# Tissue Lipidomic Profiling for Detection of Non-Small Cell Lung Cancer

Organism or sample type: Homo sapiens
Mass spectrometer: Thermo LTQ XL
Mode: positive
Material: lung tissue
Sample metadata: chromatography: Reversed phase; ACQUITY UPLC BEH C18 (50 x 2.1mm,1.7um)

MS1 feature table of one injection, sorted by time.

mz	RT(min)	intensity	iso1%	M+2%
159.0392	9.93	3.6e6	-	-
776.5465	10.22	2.8e6	-	-
124.9985	10.24	2.8e6	-	-
838.6776	10.26	3.9e6	-	-
748.6037	10.26	3.5e6	-	-
768.5778	10.34	3.1e6	-	-
794.5954	10.36	3.7e6	-	-
841.6395	10.38	3.3e6	-	-
750.5337	10.44	4.2e6	-	-
722.5887	10.48	3.0e6	-	-
644.5905	10.50	3.8e6	-	-
774.5902	10.51	4.3e6	-	-
782.5597	10.54	4.2e6	-	-
721.5519	10.54	2.9e6	-	-
339.3419	10.55	2.6e6	-	-
776.6062	10.57	4.2e6	-	-
719.5690	10.57	3.6e6	-	-
745.5830	10.57	3.0e6	-	-
731.5984	10.59	4.3e6	-	-
823.5943	10.59	3.2e6	-	-
732.6019	10.65	2.1e6	-	-
732.5452	10.69	3.3e6	-	-
822.5913	10.71	4.0e6	-	-
781.5843	10.71	3.6e6	-	-
841.6405	10.75	3.9e6	-	-
839.6258	10.75	3.3e6	-	-
729.5535	10.75	3.2e6	-	-
774.5879	10.77	3.8e6	-	-
794.5963	10.87	3.9e6	-	-
663.4465	10.89	4.0e6	-	-
704.5428	10.93	3.3e6	-	-
866.6527	11.03	3.1e6	-	-
794.5980	11.08	3.3e6	-	-
791.6170	11.16	3.6e6	-	-
663.4470	11.26	4.4e6	-	-
773.5837	11.40	3.4e6	-	-
606.5477	11.40	2.4e6	-	-
719.5708	11.40	2.1e6	-	-
646.5696	11.46	4.2e6	-	-
744.5462	11.50	4.0e6	-	-
406.3242	11.52	3.9e6	-	-
791.6170	11.52	3.5e6	-	-
731.5991	11.54	4.3e6	-	-
287.2332	11.66	3.0e6	-	-
719.5703	11.72	3.3e6	-	-
721.5859	11.72	3.2e6	-	-
361.2697	11.76	3.4e6	-	-
791.6173	11.80	2.5e6	-	-
274.2708	11.82	3.2e6	-	-
385.3459	11.82	3.0e6	-	-
796.5759	11.84	3.7e6	-	-
313.2701	11.84	3.1e6	-	-
577.5133	11.90	3.9e6	-	-
669.5274	11.92	3.3e6	-	-
803.6562	11.93	3.5e6	-	-
663.4470	11.99	4.3e6	-	-
750.5347	12.01	2.6e6	-	-
825.6782	12.05	3.4e6	-	-
605.5443	12.05	2.6e6	-	-
339.2864	12.09	3.2e6	-	-
731.6005	12.17	3.0e6	-	-
406.3253	12.23	4.4e6	-	-
852.6749	12.25	3.0e6	-	-
603.5300	12.27	3.7e6	-	-
124.9985	12.57	3.8e6	-	-
781.5836	12.59	2.4e6	-	-
203.4158	12.61	2.9e6	-	-
732.5777	12.67	4.2e6	-	-
185.0553	12.78	3.4e6	-	-
594.5754	12.90	3.8e6	-	-
282.2756	12.92	3.6e6	-	-
702.5340	12.92	2.8e6	-	-
842.6530	12.94	3.7e6	-	-
780.5799	13.11	3.7e6	-	-
603.5834	13.17	2.5e6	-	-
868.6687	13.25	3.7e6	-	-
368.4200	13.27	2.8e6	-	-
782.5962	13.31	4.4e6	-	-
663.5674	13.31	4.4e6	-	-
630.6082	13.35	3.2e6	-	-
753.5531	13.37	3.0e6	-	-
703.5373	13.37	2.6e6	-	-
811.5957	13.37	2.5e6	-	-
159.0396	13.37	2.2e6	-	-
369.3473	13.40	2.6e6	-	-
718.5648	13.44	3.4e6	-	-
768.5440	13.46	4.1e6	-	-
720.5810	13.48	4.3e6	-	-
744.5451	13.48	2.3e6	-	-
635.6095	13.50	3.5e6	-	-
638.5645	13.52	3.6e6	-	-
616.5959	13.56	4.3e6	-	-
844.5947	13.58	3.2e6	-	-
785.6462	13.60	4.1e6	-	-
818.5803	13.64	4.0e6	-	-
185.0551	13.65	2.9e6	-	-
203.9189	13.79	3.2e6	-	-
702.5334	13.89	3.1e6	-	-
663.4470	14.00	4.1e6	-	-
839.6864	14.00	3.0e6	-	-
295.2243	14.08	3.2e6	-	-
662.5658	14.10	4.3e6	-	-
647.5529	14.12	3.7e6	-	-
663.6424	14.12	3.6e6	-	-
663.5671	14.18	3.1e6	-	-
898.7173	14.22	3.9e6	-	-
789.6707	14.22	3.5e6	-	-
899.7223	14.28	2.5e6	-	-
980.2691	14.33	3.1e6	-	-
121.1235	14.43	4.4e6	-	-
858.7235	14.49	3.1e6	-	-
130.1583	14.53	2.8e6	-	-
833.7128	14.59	3.2e6	-	-
119.1063	14.61	2.1e6	-	-
992.7640	14.63	4.4e6	-	-
846.6171	14.65	3.8e6	-	-
368.4230	14.67	2.5e6	-	-
941.7981	14.75	2.7e6	-	-
228.1948	14.79	3.2e6	-	-
130.1585	14.81	2.3e6	-	-
874.6460	14.83	2.8e6	-	-
801.6791	14.95	2.8e6	-	-
788.6655	14.97	3.9e6	-	-
996.7918	15.05	4.3e6	-	-
875.7031	15.11	3.6e6	-	-
973.7959	15.23	4.2e6	-	-
884.7633	15.25	4.0e6	-	-
368.4223	15.25	3.0e6	-	-
228.1942	15.29	2.3e6	-	-
575.4987	15.43	3.9e6	-	-
929.7471	15.61	4.2e6	-	-
102.7534	15.61	1.8e6	-	-
895.7051	15.69	4.2e6	-	-
976.8222	15.69	2.7e6	-	-
100.4216	15.95	2.9e6	-	-
100.3094	15.97	3.2e6	-	-
664.4512	15.99	1.9e6	-	-
864.7936	16.12	3.9e6	-	-
600.5028	16.14	2.8e6	-	-
443.3931	16.24	2.9e6	-	-
415.2086	16.24	2.2e6	-	-
907.7661	16.26	3.2e6	-	-
116.1430	16.34	2.4e6	-	-
104.1150	16.38	2.1e6	-	-
880.8264	16.52	3.2e6	-	-
664.4544	16.62	3.1e6	-	-
130.1586	16.84	3.1e6	-	-
368.4236	17.04	2.4e6	-	-
256.2628	17.31	3.0e6	-	-
130.1587	17.33	2.7e6	-	-
114.0913	17.57	2.1e6	-	-
415.2105	17.59	3.5e6	-	-
